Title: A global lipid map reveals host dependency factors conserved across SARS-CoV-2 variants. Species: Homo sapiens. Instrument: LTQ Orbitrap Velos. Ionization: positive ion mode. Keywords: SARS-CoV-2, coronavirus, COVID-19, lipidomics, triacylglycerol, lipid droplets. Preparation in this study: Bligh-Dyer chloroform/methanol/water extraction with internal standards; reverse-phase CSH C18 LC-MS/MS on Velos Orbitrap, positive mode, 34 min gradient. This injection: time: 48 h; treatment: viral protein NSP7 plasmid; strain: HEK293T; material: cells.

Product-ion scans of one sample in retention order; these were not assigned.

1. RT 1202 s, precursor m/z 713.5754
-----
90.0217,2.9
99.9900,2.6
161.1453,2.7
184.0714,5.1
314.0477,2.5
323.7143,3.0
335.9374,2.8
341.3912,2.5
343.7084,2.6
377.1163,2.9
388.7270,3.1
412.8243,2.9
459.2743,2.6
473.0647,2.7
537.9504,3.4
559.0784,3.6
570.5505,10.2
571.5490,10.7
572.5562,100.0
608.2525,2.9
-----

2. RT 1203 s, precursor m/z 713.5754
-----
570.6425,11.0
571.7458,16.8
572.6367,100.0
-----

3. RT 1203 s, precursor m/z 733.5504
-----
120.9667,53.9
145.9986,5.5
164.0092,100.0
184.0743,24.4
185.0779,2.7
225.2225,3.8
272.2979,3.7
401.2086,3.8
419.2197,3.5
448.2838,7.8
570.5504,84.1
592.5323,78.1
610.5415,2.6
690.5098,18.9
733.5518,4.3
-----

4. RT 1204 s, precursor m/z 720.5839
-----
184.0743,100.0
185.0778,26.4
186.0787,12.1
-----

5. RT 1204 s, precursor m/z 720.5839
-----
184.0605,100.0
185.0678,27.0
186.0154,12.3
-----

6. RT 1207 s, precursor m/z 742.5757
-----
184.0287,54.3
502.3615,4.0
601.5160,100.0
681.5048,2.4
682.5002,21.5
683.5264,10.1
-----

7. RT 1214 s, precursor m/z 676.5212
-----
97.1014,2.6
109.1014,3.2
121.1015,2.8
124.1202,2.4
150.1364,2.7
184.0725,3.6
237.2214,3.2
238.2253,2.6
266.2836,6.8
267.2884,8.8
268.2919,3.4
311.2592,57.3
312.2628,100.0
313.2657,66.6
364.2614,8.0
365.2669,13.1
366.2686,6.3
452.7457,2.4
535.5079,6.7
658.5140,3.0
-----

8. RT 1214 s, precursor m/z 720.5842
-----
184.0742,100.0
185.0778,26.6
186.0787,12.0
-----

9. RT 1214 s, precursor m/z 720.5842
-----
184.0697,100.0
185.0492,30.0
186.0558,10.9
-----

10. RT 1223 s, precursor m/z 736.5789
-----
184.0710,100.0
185.0860,26.8
186.0959,10.6
497.4774,2.4
-----

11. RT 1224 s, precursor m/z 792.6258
-----
184.0983,23.3
605.7291,10.0
606.6802,10.8
607.6615,49.5
651.5649,100.0
652.2761,6.2
732.6205,6.7
733.6988,17.9
734.6569,68.8
748.8598,2.4
749.6136,5.3
774.7706,9.7
-----

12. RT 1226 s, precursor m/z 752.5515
-----
267.2575,4.9
361.3409,5.9
362.3456,9.8
363.3951,9.2
364.3076,78.3
365.2801,100.0
366.3028,55.0
387.3421,28.8
388.3338,66.3
389.3331,41.7
390.3117,23.6
391.2843,44.2
392.3987,29.2
611.6205,6.3
693.8283,4.9
709.6161,6.7
732.6856,2.3
733.6847,4.1
734.6069,57.4
-----

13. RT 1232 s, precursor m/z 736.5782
-----
184.0886,100.0
185.0624,29.0
186.0876,14.2
-----

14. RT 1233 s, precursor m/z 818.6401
-----
184.0773,75.7
578.4292,9.1
632.2937,2.7
633.7093,8.2
677.6974,12.8
760.5762,100.0
-----

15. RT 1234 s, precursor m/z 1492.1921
-----
713.6074,2.2
714.7012,2.4
730.0276,2.2
731.0411,7.5
731.6862,55.2
732.6179,61.4
745.7485,2.6
746.7376,3.7
760.6248,96.8
761.6398,69.2
774.6515,7.7
775.7144,9.1
943.5995,100.0
944.6897,90.3
945.4086,2.4
-----

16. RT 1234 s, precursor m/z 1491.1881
-----
713.6334,2.4
730.9592,7.5
731.6965,46.7
745.6819,2.7
760.6049,78.0
761.5687,3.3
774.7074,9.1
914.6130,2.5
942.2407,2.5
943.6671,100.0
-----

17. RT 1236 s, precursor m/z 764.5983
-----
184.0744,100.0
185.0780,45.7
186.0788,46.7
187.0824,10.6
-----

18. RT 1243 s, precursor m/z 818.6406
-----
183.9673,9.2
632.7471,4.1
633.6618,77.9
634.6450,2.5
677.6407,100.0
758.6874,9.5
759.9817,15.9
760.6647,79.5
-----

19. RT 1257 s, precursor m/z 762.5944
-----
184.0742,100.0
185.0778,20.7
186.0786,7.4
-----

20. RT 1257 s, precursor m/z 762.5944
-----
184.0499,100.0
185.0501,20.8
186.0579,6.0
506.3149,6.7
718.6146,3.0
719.5599,4.6
-----

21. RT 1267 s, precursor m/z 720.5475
-----
184.0742,100.0
185.0776,10.0
186.0791,2.9
577.5206,2.5
578.5274,2.2
579.5273,18.6
-----

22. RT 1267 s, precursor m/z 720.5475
-----
184.0159,4.6
577.5845,10.6
578.5681,14.3
579.5763,100.0
-----

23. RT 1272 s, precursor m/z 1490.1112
-----
604.5646,100.0
742.4232,3.6
744.4368,14.9
745.5153,17.5
746.8451,36.1
758.8500,14.4
760.5114,43.8
811.7656,7.6
941.7731,55.5
-----

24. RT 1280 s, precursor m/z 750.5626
-----
184.0742,100.0
185.0778,24.6
186.0785,10.2
-----

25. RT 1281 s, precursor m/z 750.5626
-----
184.0849,100.0
185.0576,22.1
186.1327,6.7
359.3992,3.0
364.3026,6.1
387.3687,3.6
390.3464,3.3
392.3202,7.3
609.6676,3.3
625.7101,8.8
626.6065,17.1
663.6541,4.0
706.6485,13.0
707.5844,19.6
-----

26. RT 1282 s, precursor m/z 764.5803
-----
280.2650,2.8
361.2948,2.9
378.2523,100.0
387.2809,47.6
404.2860,10.9
623.5571,3.1
746.6658,15.2
-----

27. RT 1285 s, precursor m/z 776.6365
-----
184.0711,100.0
185.0576,25.9
186.1396,6.2
385.3109,4.5
392.3479,10.4
635.7511,2.4
652.7241,3.8
732.6652,7.0
733.6323,8.7
758.6465,2.1
-----

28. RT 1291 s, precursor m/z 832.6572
-----
184.0739,11.6
429.3300,2.7
462.4113,2.7
551.5420,2.4
608.5359,2.0
633.6144,11.1
647.6236,34.4
649.5983,3.3
691.0698,3.9
691.7063,17.0
772.5932,31.0
773.6672,39.6
774.6467,100.0
775.3757,3.1
797.7249,4.1
814.9007,2.1
822.6624,2.2
-----

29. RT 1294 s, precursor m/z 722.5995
-----
184.0458,2.2
184.0742,100.0
185.0778,25.2
186.0785,10.3
-----

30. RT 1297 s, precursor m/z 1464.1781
-----
720.6126,100.0
721.6438,74.7
734.5937,6.9
735.6387,5.9
744.6198,63.9
745.6437,48.9
758.7405,8.4
759.7406,8.8
805.9645,2.0
903.7817,5.4
927.7188,5.9
928.6754,6.0
1406.1101,5.2
-----

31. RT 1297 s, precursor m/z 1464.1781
-----
720.6548,100.0
734.6710,11.8
742.7161,2.0
743.8511,6.8
744.7200,63.1
758.6731,13.0
903.7858,4.4
927.7609,7.2
1405.2629,4.6
-----

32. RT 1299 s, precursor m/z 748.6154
-----
184.0342,100.0
185.0623,22.9
186.0429,7.2
386.2406,4.3
607.6248,4.7
625.6304,2.5
704.7786,3.7
705.5542,43.4
-----

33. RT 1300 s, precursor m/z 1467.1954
-----
720.5847,94.3
721.6265,70.3
722.6036,3.9
734.5905,10.2
735.5956,8.8
746.5531,100.0
747.5978,83.6
760.5944,16.2
761.6219,16.7
903.5162,8.6
904.6975,5.8
929.7122,7.0
930.8273,7.5
1407.2458,2.0
1408.2206,11.6
-----

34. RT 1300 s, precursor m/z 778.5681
-----
294.3038,3.0
295.3039,3.1
385.3125,25.3
386.3035,36.8
387.3139,29.0
389.3780,24.8
390.3154,68.2
392.3447,74.1
393.3257,100.0
394.3315,48.0
637.1776,2.4
637.7825,3.0
735.6521,2.3
759.6790,12.5
760.6152,40.0
-----

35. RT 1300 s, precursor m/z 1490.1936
-----
684.6173,2.5
710.5314,2.2
720.5809,100.0
734.7360,10.8
742.6553,4.2
743.6740,10.4
744.6281,51.1
746.5893,80.7
758.6165,9.7
760.6318,6.5
768.7372,5.1
769.9279,13.8
770.6418,66.3
771.3684,2.1
784.7581,12.7
903.6846,5.2
927.6893,6.6
929.7339,4.9
953.7008,8.6
1431.2494,8.1
-----

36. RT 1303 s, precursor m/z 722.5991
-----
184.0743,100.0
184.0981,2.4
185.0779,26.4
186.0787,11.1
-----

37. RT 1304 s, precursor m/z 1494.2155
-----
746.0734,5.9
746.7148,67.5
747.6818,100.0
748.6768,50.7
760.6758,9.4
761.6924,16.8
762.6613,8.6
929.8304,4.2
930.7604,9.6
931.7788,5.4
1435.2354,5.5
-----

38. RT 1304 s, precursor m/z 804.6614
-----
103.0466,6.0
118.0163,5.9
120.9666,16.1
146.9827,12.7
164.0098,31.3
165.9260,6.5
184.0742,100.0
185.0786,27.1
186.0788,33.0
187.0815,6.5
275.1220,6.3
385.2764,11.1
386.2779,32.1
387.2838,18.7
415.3203,7.5
464.3529,6.6
601.3578,5.7
621.5161,6.0
641.5513,16.9
663.5349,64.8
745.5151,16.7
796.4166,7.0
-----

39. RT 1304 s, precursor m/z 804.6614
-----
184.0792,11.0
385.4077,9.7
386.3404,18.9
387.2950,10.2
390.2942,6.5
415.4160,5.3
418.4188,36.6
419.3231,74.7
420.3905,37.4
464.4556,6.7
490.4501,4.9
605.6046,45.6
618.7852,6.3
619.6191,92.3
645.5375,4.9
663.5742,100.0
681.4713,10.6
745.0481,5.0
745.8029,47.5
746.7367,35.9
761.5308,55.6
786.6741,22.8
-----

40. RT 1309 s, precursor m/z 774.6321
-----
184.0551,100.0
185.0394,19.9
186.0505,3.2
633.6356,3.2
731.5352,17.5
-----

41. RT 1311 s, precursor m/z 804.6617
-----
292.2861,4.1
390.3456,100.0
415.3823,49.6
605.6099,2.1
619.6841,3.1
663.7056,8.4
786.6235,12.4
-----

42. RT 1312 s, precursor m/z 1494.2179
-----
746.6317,58.6
747.6876,100.0
748.6639,59.9
760.6753,9.7
761.7091,15.3
762.7618,6.9
769.6753,3.1
770.7311,2.3
929.6122,3.8
930.8317,9.5
931.7832,5.2
1435.0999,3.6
-----

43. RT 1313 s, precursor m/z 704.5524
-----
266.2915,3.1
339.3151,20.6
340.3120,32.5
341.2953,23.5
364.2797,66.7
365.2953,100.0
366.2919,51.9
390.4396,5.6
391.3683,9.7
392.3660,5.1
563.6251,2.3
686.5876,42.3
-----

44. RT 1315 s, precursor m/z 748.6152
-----
184.0742,100.0
185.0778,25.9
186.0786,10.7
-----

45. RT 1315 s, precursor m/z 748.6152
-----
184.0396,100.0
185.0484,29.2
186.0613,9.2
-----

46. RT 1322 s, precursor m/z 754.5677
-----
295.3269,3.4
361.2484,19.8
362.2811,26.0
363.2621,20.3
392.2682,61.6
393.3314,100.0
394.2950,51.4
613.5505,10.4
695.4889,8.3
710.4904,5.6
711.5040,10.4
735.5944,4.4
736.6735,41.2
-----

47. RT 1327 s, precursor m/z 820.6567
-----
184.0507,6.1
634.7747,3.6
635.7496,15.1
678.7371,2.3
679.6555,8.5
760.7468,9.3
761.6782,45.3
762.7045,100.0
776.6980,2.3
777.6790,4.9
802.8549,4.1
-----

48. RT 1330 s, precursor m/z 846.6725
-----
184.0184,17.3
578.4144,4.2
661.6318,100.0
786.6667,3.6
788.6232,52.8
-----

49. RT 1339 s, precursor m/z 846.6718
-----
661.6193,100.0
705.5789,35.7
788.5948,29.6
-----

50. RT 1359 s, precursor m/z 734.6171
-----
184.0282,22.1
466.3943,2.0
493.3602,2.4
494.3157,4.3
537.6476,3.4
555.6120,4.2
593.5969,100.0
614.5818,5.3
636.6205,23.4
-----

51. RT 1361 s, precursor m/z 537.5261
-----
113.1232,9.4
123.1597,3.6
127.1660,16.6
137.1587,6.5
141.1605,20.8
151.0642,6.3
165.1745,2.6
193.2160,2.3
207.1353,3.9
211.2233,2.0
225.1505,34.1
239.1495,15.2
257.2654,9.9
281.2346,100.0
282.2838,6.8
297.3102,30.4
299.3072,15.2
309.3707,2.5
503.6908,3.5
519.4878,6.7
520.2645,5.7
537.5295,4.7
-----

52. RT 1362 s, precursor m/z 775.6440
-----
146.9823,3.9
184.0740,100.0
185.0776,14.2
186.0786,3.0
634.5850,4.9
650.5872,2.8
651.5918,10.7
677.5532,4.5
-----

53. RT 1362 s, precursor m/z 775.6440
-----
184.0409,61.4
185.1268,7.5
383.4466,2.6
386.3623,3.4
414.3989,2.3
463.3113,3.1
506.2723,2.7
511.4012,4.3
631.8436,3.4
632.6488,25.0
633.6180,27.3
634.6508,100.0
635.7560,6.8
650.6997,46.1
651.6840,59.6
677.7149,23.6
716.5717,10.6
717.6772,35.3
731.6093,3.1
732.6536,10.8
733.7162,13.4
757.7471,5.5
-----

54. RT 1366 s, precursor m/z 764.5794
-----
164.0361,2.1
262.3289,73.6
263.3297,14.9
264.3108,5.2
386.3146,6.9
499.4328,3.6
572.7528,5.0
584.6788,100.0
585.6837,50.2
586.7266,13.3
587.7123,8.5
601.7034,4.1
602.7156,31.0
603.7104,18.8
623.6670,5.9
624.7426,4.0
640.7983,5.0
641.7156,32.7
721.0290,7.6
721.6916,88.6
722.6664,51.1
747.6969,2.3
-----

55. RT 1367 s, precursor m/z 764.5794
-----
184.0561,7.6
262.2746,69.1
264.2958,4.3
340.3873,3.7
386.2921,4.8
499.3869,2.5
572.7684,4.0
584.6012,100.0
585.2971,2.5
586.6613,16.4
601.5801,3.4
602.6482,37.6
623.6317,6.6
639.6602,20.1
640.6711,5.8
641.7202,4.8
721.5591,98.0
722.2587,2.5
746.7073,2.2
-----

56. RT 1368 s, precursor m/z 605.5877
-----
299.2762,80.4
346.4011,65.1
369.3102,5.5
569.7451,9.2
570.6421,100.0
588.5374,91.8
-----

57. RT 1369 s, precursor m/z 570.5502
-----
121.0909,5.6
123.1021,6.3
125.1568,2.3
135.0718,11.2
137.1150,6.4
149.0936,7.6
151.1500,4.5
163.2001,4.0
172.1815,4.0
207.2064,4.2
225.1951,50.2
253.2840,3.6
254.3091,28.6
272.3156,100.0
283.1954,2.1
299.2754,29.4
328.3609,13.3
496.5474,9.0
552.6082,3.3
-----

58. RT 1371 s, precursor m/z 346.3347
-----
81.1116,36.9
82.0943,18.5
83.1150,33.4
93.1172,23.2
99.1219,28.5
107.1153,20.9
110.1334,21.3
121.0979,100.0
125.0972,14.1
129.1508,10.6
135.1080,99.9
136.1152,25.0
137.1472,15.1
139.0907,18.3
142.1797,8.8
149.1348,62.6
153.1747,17.2
158.1790,29.0
164.1945,15.0
169.1980,8.6
198.2491,13.1
328.3589,19.4
-----

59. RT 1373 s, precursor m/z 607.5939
-----
265.3197,4.5
299.2980,20.2
300.2826,33.8
301.3116,24.3
342.3538,2.3
343.3894,5.5
346.3809,13.2
347.3409,31.7
348.2936,30.0
495.3172,12.6
537.4242,11.1
551.2810,100.0
570.6357,5.7
571.6791,13.2
572.6033,95.9
589.5748,14.7
590.5701,58.2
-----

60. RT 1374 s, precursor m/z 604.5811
-----
195.1738,9.4
221.2158,2.1
252.2979,2.3
264.2798,100.0
282.2981,10.7
299.2274,63.3
300.1403,2.5
314.2845,2.3
325.3542,2.3
340.3506,11.0
345.3357,61.5
347.3522,12.2
348.3692,5.9
361.3199,4.7
391.3487,5.0
567.9166,2.2
569.5129,89.9
574.5823,14.1
585.7267,8.0
586.6189,89.1
587.5309,76.6
-----

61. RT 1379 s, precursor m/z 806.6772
-----
294.3444,5.9
385.3559,2.8
386.3768,6.0
387.3340,3.2
389.4617,3.1
392.3193,100.0
415.3503,59.0
418.4430,9.4
420.3305,9.5
421.3540,20.1
422.3757,11.3
446.4957,2.4
497.4202,6.7
538.4885,2.7
551.4814,2.9
665.6777,8.0
748.8353,2.0
763.7024,2.9
788.6279,21.3
-----

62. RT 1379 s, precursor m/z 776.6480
-----
164.0092,5.8
184.0744,100.0
185.0780,20.0
186.0788,6.4
635.5409,4.1
733.5180,12.0
-----

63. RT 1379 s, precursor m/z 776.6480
-----
184.0394,100.0
185.0411,18.9
186.0470,4.4
414.2775,8.0
465.2675,2.1
483.3249,4.4
635.5789,13.9
653.6046,6.6
733.5594,93.7
-----
